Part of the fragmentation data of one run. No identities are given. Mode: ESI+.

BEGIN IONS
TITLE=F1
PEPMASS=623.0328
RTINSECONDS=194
331.951 52
351.959 44
393.969 111
413.974 90
415.974 128
455.984 115
457.981 57
475.991 138
477.988 317
478.990 39
540.006 757
541.010 72
558.016 229
623.032 999
END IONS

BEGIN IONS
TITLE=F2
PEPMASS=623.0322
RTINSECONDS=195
289.937 43
331.953 71
351.957 56
373.964 46
393.969 146
413.977 125
415.971 96
455.988 154
475.992 195
477.990 372
540.004 965
541.006 102
558.014 316
623.032 999
END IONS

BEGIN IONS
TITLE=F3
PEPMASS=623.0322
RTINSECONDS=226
125.989 55
331.950 74
351.959 79
353.953 56
393.967 182
413.975 103
415.968 88
455.987 150
475.995 182
477.988 323
540.006 796
541.006 152
558.017 246
623.030 999
END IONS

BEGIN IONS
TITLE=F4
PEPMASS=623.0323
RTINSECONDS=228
331.952 104
351.957 43
393.968 105
413.976 82
415.969 135
455.984 151
457.981 48
475.994 158
477.989 310
540.005 823
541.008 80
558.017 244
559.019 50
623.032 999
END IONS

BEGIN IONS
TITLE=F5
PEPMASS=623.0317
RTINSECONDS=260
125.989 48
289.941 42
331.948 57
393.970 159
395.964 48
413.974 83
415.970 133
455.985 113
475.994 181
477.990 340
540.005 858
541.012 107
558.016 260
623.032 999
END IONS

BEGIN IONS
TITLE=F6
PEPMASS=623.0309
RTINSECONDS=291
331.958 56
351.953 52
373.962 37
393.968 145
413.974 113
415.967 85
455.987 152
457.985 44
475.993 136
477.988 307
540.005 749
541.011 119
558.016 240
623.031 999
END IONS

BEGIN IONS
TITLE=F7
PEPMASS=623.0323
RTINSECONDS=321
289.943 52
331.951 72
333.946 50
351.953 44
393.968 123
413.972 76
415.968 105
455.989 122
475.991 153
477.987 216
540.004 820
541.012 109
558.017 219
623.033 999
END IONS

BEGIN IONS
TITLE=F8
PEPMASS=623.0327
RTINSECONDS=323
289.941 63
331.952 99
393.972 180
413.974 85
415.972 133
455.984 166
457.981 60
475.990 144
477.988 323
478.986 58
540.006 948
541.008 107
558.016 281
623.032 999
END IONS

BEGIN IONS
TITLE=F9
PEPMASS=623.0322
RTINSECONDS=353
289.940 46
331.951 55
351.957 44
393.972 109
413.974 89
415.971 76
416.971 35
455.988 155
475.993 162
477.985 306
540.004 764
541.008 82
558.015 265
623.032 999
END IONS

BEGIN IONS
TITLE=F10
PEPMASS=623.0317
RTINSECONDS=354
289.940 57
331.952 66
351.957 56
393.967 108
413.976 95
415.968 93
455.987 126
457.982 45
475.993 151
477.987 253
540.005 704
541.008 80
558.018 230
623.032 999
END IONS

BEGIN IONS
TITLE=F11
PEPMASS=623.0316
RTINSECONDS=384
269.937 42
331.948 55
393.966 135
413.979 74
415.972 125
455.988 151
457.981 52
475.992 144
477.987 310
478.986 65
540.004 836
541.006 70
558.016 264
623.031 999
END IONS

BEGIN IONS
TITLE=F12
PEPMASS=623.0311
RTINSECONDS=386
248.979 51
331.947 72
393.970 172
413.973 75
415.972 139
455.988 214
457.986 63
475.992 202
477.988 295
540.004 853
541.005 127
558.018 241
559.017 54
623.033 999
END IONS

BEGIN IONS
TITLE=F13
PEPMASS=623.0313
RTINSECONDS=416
311.942 33
331.953 79
333.950 38
373.961 47
393.970 134
413.976 89
415.971 120
455.986 122
475.990 145
477.988 246
540.004 705
541.005 49
558.017 263
623.033 999
END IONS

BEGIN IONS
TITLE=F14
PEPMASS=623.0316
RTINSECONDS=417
331.947 79
351.957 60
353.949 69
393.972 137
395.966 51
413.973 138
415.968 113
455.986 261
475.992 197
477.987 329
540.006 950
541.005 91
558.015 320
623.031 999
END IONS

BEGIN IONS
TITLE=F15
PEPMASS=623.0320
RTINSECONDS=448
289.941 45
331.952 75
393.973 166
395.965 50
413.980 66
415.971 94
455.989 165
475.993 159
477.988 303
540.005 761
541.008 90
558.013 236
559.027 41
623.033 999
END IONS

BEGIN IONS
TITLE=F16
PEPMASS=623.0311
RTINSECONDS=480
289.939 52
290.930 67
331.954 63
351.960 80
393.970 161
413.976 101
415.969 58
455.984 111
475.994 146
477.990 249
540.003 660
541.003 45
558.018 158
623.031 999
END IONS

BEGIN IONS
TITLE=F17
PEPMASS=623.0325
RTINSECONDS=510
331.950 109
351.966 66
353.953 81
393.969 180
413.976 153
415.971 85
455.985 113
475.992 165
477.989 317
478.995 52
540.005 792
541.011 100
558.018 318
623.032 999
END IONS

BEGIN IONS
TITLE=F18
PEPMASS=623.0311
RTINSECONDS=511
287.945 75
331.955 98
351.958 95
393.970 149
413.976 82
415.972 130
455.984 147
475.997 137
477.990 270
540.005 917
541.000 94
558.014 286
559.015 67
623.031 999
END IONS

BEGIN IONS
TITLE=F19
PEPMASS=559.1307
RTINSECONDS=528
80.947 32
184.885 66
223.063 33
271.110 44
559.130 999
END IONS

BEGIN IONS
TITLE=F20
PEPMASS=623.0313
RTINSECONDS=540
331.952 61
333.945 47
351.956 49
393.969 117
413.975 118
415.970 109
455.989 150
457.973 60
475.992 74
477.989 277
540.005 819
541.006 70
558.017 237
623.031 999
END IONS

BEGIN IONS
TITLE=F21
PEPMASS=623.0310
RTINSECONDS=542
269.937 58
331.951 64
353.956 40
393.965 107
413.975 72
415.972 101
455.984 98
475.992 156
477.988 242
478.991 63
540.005 790
541.014 81
558.019 248
623.030 999
END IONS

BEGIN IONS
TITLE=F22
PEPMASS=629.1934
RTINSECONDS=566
184.881 145
223.062 900
224.057 164
281.053 141
285.004 415
286.007 183
287.006 228
299.053 257
355.070 999
356.066 493
357.065 158
359.028 424
360.058 145
372.101 207
END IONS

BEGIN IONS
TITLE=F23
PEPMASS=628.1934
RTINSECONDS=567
73.044 118
223.062 356
266.996 197
281.055 121
285.006 433
286.008 119
299.057 236
355.067 999
356.069 422
357.064 177
359.030 100
371.105 169
373.086 140
429.085 155
END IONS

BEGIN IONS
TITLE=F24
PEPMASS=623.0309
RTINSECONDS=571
331.949 75
351.957 53
393.969 107
395.964 74
413.975 93
415.972 68
455.983 137
475.990 225
477.986 263
478.992 55
540.005 798
541.008 155
558.020 259
623.031 999
END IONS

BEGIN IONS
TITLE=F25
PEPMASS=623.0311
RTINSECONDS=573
289.943 72
291.937 50
331.951 52
393.970 215
413.973 89
415.970 189
455.988 123
475.996 150
477.988 376
540.005 913
541.004 91
558.014 304
559.016 73
623.033 999
END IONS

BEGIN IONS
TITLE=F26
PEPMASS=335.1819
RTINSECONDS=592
81.069 475
83.084 918
95.084 760
97.099 999
100.074 400
109.099 350
111.079 618
111.114 391
114.088 542
121.098 538
135.113 578
149.130 470
303.305 462
321.310 543
END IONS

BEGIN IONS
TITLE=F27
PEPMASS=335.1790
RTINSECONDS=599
83.084 639
95.084 592
97.062 447
97.100 999
100.074 481
109.097 581
111.078 497
114.090 573
121.100 512
128.105 452
135.114 940
149.130 493
303.303 542
321.313 492
END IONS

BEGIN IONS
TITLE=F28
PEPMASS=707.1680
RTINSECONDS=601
82.940 22
166.123 18
223.057 27
299.058 34
333.211 22
345.125 18
355.069 21
357.068 25
367.171 18
432.080 31
551.340 25
552.320 19
663.452 19
707.169 999
END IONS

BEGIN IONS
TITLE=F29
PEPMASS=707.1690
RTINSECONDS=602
123.040 13
223.060 27
224.063 10
255.118 8
268.992 14
281.051 11
287.005 9
301.060 18
343.024 9
355.067 23
356.066 12
357.067 38
373.083 13
707.169 999
END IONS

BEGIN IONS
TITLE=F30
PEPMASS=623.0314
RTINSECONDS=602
289.945 45
331.950 87
351.966 40
393.968 70
413.974 86
415.970 67
416.961 38
455.988 144
475.989 112
477.988 204
540.005 800
541.013 43
558.018 134
623.032 999
END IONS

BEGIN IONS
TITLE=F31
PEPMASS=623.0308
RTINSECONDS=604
333.951 52
353.957 55
393.970 102
413.974 61
415.976 103
455.982 176
457.985 103
475.991 182
477.987 341
540.005 977
541.001 111
558.012 311
559.017 66
623.030 999
END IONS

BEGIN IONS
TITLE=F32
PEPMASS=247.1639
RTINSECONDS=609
66.032 84
80.945 55
83.059 81
107.057 108
124.085 999
148.083 206
165.109 56
END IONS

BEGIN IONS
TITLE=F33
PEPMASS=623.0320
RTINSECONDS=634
311.948 54
331.951 67
351.956 90
353.956 106
373.960 57
393.968 192
413.976 121
415.973 90
455.986 202
475.995 168
477.987 319
540.003 999
558.012 232
623.032 978
END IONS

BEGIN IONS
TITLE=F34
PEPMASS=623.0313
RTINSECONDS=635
331.953 47
351.959 79
393.969 151
413.977 66
415.969 98
455.988 167
457.978 56
475.995 185
477.989 328
478.990 48
540.006 803
541.006 110
558.015 272
623.031 999
END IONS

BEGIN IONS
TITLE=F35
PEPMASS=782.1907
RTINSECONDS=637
181.081 120
351.178 115
613.253 120
782.188 999
END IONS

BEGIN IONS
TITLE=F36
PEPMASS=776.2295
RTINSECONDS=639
223.061 357
281.050 165
297.081 177
299.055 490
355.068 999
356.067 350
357.066 213
359.030 332
371.098 540
372.100 245
415.044 147
429.082 172
430.095 259
447.113 137
END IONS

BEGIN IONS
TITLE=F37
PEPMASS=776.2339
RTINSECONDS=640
167.052 251
223.061 274
281.050 181
285.004 234
297.077 286
299.063 442
355.067 999
356.068 482
357.064 359
359.030 452
361.025 190
371.099 478
372.106 246
429.088 372
END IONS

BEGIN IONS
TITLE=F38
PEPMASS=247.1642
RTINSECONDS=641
67.028 46
83.059 92
107.058 127
124.084 999
135.963 40
148.084 177
END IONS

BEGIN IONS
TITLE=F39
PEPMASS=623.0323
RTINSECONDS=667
80.947 82
90.975 94
226.948 75
351.954 67
393.968 102
413.974 71
455.996 69
475.992 148
477.992 273
540.003 703
541.006 61
542.005 51
558.021 201
623.031 999
END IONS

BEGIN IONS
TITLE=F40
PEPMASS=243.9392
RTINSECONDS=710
83.060 94
87.967 55
107.058 124
124.085 999
125.080 60
148.083 249
151.981 77
165.108 63
END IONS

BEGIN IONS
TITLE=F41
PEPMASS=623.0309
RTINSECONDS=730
90.974 176
158.962 234
218.918 131
226.954 148
290.923 124
393.972 166
413.977 111
415.970 144
475.997 156
477.983 303
478.981 141
540.005 980
558.019 228
623.033 999
END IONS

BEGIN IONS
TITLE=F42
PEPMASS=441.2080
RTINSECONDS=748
80.946 894
82.942 211
90.975 999
107.965 375
123.039 467
137.056 283
158.961 506
181.081 278
184.886 244
193.077 188
216.919 173
226.950 173
315.187 173
437.234 192
END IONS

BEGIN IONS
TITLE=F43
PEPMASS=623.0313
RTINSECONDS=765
80.948 122
90.975 220
181.080 104
200.945 94
226.951 109
291.117 97
331.949 85
393.966 132
415.964 92
477.009 105
477.988 204
540.004 689
558.014 215
623.032 999
END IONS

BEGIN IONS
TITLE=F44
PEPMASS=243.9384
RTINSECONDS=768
83.058 110
107.058 190
107.966 46
124.085 999
133.972 92
148.086 292
165.112 81
END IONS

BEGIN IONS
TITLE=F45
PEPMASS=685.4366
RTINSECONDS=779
82.944 29
97.064 28
107.963 34
158.960 54
190.918 32
206.888 31
216.920 108
218.919 80
226.947 115
255.119 36
265.172 40
358.102 30
439.047 28
685.436 999
END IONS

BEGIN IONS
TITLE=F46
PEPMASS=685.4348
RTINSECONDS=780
90.973 22
107.962 34
158.961 42
193.084 21
200.960 19
208.887 18
216.920 101
226.949 126
243.940 29
277.146 21
280.900 21
363.928 18
410.858 18
685.436 999
END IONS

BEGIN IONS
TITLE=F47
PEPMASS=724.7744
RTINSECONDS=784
216.919 102
226.948 135
685.435 999
686.439 451
687.443 58
END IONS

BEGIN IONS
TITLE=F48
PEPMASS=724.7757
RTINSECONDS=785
158.961 45
216.919 67
226.948 166
685.434 999
686.437 346
687.447 72
END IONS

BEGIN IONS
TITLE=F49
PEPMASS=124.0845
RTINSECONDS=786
66.048 61
77.038 337
79.053 473
80.048 106
92.048 96
94.062 121
95.049 84
105.043 182
106.063 999
107.070 581
108.074 90
120.079 463
121.086 579
122.094 630
END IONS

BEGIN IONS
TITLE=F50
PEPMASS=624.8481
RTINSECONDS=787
158.961 63
200.948 44
216.921 94
226.948 188
477.988 43
540.007 109
622.029 999
623.030 188
END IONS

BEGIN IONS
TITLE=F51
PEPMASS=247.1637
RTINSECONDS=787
83.059 83
107.058 110
124.084 999
125.086 71
148.084 165
165.110 52
END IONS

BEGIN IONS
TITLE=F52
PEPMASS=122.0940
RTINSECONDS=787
77.037 424
78.034 67
79.053 366
80.051 91
92.045 69
94.062 55
95.047 144
105.043 175
106.062 999
107.069 451
120.079 469
122.094 578
END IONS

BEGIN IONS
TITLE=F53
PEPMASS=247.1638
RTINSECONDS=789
83.059 83
107.058 105
124.084 999
125.087 65
148.084 168
END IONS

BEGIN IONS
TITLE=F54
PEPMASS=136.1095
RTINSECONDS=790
77.037 86
79.053 177
80.053 69
93.067 77
94.064 83
95.052 58
105.041 139
106.063 109
119.030 41
120.078 698
121.087 999
122.092 51
134.096 63
136.108 126
END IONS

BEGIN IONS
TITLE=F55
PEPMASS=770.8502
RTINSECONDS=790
90.973 53
158.961 117
226.949 999
294.934 92
362.923 480
430.910 396
498.901 108
END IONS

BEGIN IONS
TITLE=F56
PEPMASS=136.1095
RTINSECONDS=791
64.926 47
77.037 197
79.053 130
93.067 45
95.049 50
103.053 73
104.049 69
105.057 42
106.062 549
120.079 887
121.086 999
122.088 81
134.092 81
136.109 182
END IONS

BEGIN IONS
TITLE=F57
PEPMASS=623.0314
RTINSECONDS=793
158.960 154
200.950 103
226.951 100
236.903 69
280.895 129
393.971 127
415.973 94
455.983 76
475.993 124
477.988 323
540.006 957
541.004 93
558.016 233
623.031 999
END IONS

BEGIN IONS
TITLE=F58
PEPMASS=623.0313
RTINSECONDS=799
289.939 60
331.950 52
351.953 63
393.968 132
413.973 62
415.974 79
455.986 146
457.981 46
475.992 179
477.987 282
540.005 794
541.006 81
558.014 252
623.031 999
END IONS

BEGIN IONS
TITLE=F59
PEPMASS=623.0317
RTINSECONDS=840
331.953 48
351.957 53
393.970 167
413.972 73
415.974 60
455.988 112
457.982 60
475.992 178
477.988 286
540.005 796
541.010 75
558.015 240
559.019 46
623.031 999
END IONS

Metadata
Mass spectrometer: maXis
Run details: run type: blank
Dataset: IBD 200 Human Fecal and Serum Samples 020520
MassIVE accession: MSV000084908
